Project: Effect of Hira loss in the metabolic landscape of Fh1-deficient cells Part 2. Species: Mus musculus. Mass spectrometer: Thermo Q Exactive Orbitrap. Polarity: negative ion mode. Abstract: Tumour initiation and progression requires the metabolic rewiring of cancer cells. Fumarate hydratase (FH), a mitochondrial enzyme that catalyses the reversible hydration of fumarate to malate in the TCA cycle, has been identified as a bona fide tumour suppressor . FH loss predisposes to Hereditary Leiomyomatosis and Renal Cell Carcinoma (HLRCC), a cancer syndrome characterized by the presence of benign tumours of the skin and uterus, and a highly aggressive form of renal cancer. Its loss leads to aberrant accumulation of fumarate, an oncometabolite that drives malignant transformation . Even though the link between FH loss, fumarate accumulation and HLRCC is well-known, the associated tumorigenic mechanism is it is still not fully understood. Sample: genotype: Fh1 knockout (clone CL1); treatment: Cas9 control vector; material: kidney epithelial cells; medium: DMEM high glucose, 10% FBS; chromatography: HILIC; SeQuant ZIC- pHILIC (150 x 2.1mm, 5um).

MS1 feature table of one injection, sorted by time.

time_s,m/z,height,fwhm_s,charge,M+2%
365,328.156,9.5e4,39,-,-
366,112.052,4.7e5,94,-,-
366,172.958,2.6e5,38,-,-
366,175.072,2.2e5,41,-,-
366,76.970,8.9e4,99,-,-
366,105.936,8.5e4,80,-,-
368,123.116,2.6e5,25,-,-
368,250.037,2.2e5,78,-,-
368,343.064,1.1e5,41,-,-
369,272.019,1.2e5,53,-,-
370,116.080,2.8e5,104,-,-
370,156.067,2.1e5,54,-,-
371,164.035,2.1e5,138,-,-
371,168.078,1.3e5,30,-,-
373,377.143,3.1e5,82,-,-
373,244.171,1.1e5,8,-,-
374,215.047,1.2e5,18,-,-
374,237.092,8.7e4,44,-,-
375,145.062,2.1e5,51,-,-
375,171.078,1.6e5,39,-,-
379,173.043,1.3e5,21,-,-
379,135.082,1.2e5,189,-,-
379,187.038,1.1e5,16,-,-
380,80.917,4.5e5,9,-,-
380,78.919,4.4e5,9,-,-
380,214.057,1.1e5,16,-,-
383,321.167,3.9e5,19,-,-
383,389.194,2.5e5,18,1,-
383,262.145,9.3e4,147,-,-
384,311.116,2.7e5,16,1,-
384,152.065,2.0e5,20,-,-
385,78.919,7.6e5,5,-,-
385,101.024,3.1e5,9,-,-
385,362.150,1.8e5,20,-,-
385,266.125,1.8e5,18,-,-
388,80.917,9.5e5,8,-,-
389,230.987,7.9e5,20,1,104
389,73.030,7.8e5,13,-,-
389,222.765,1.1e5,26,-,-
390,103.999,4.5e5,168,-,-
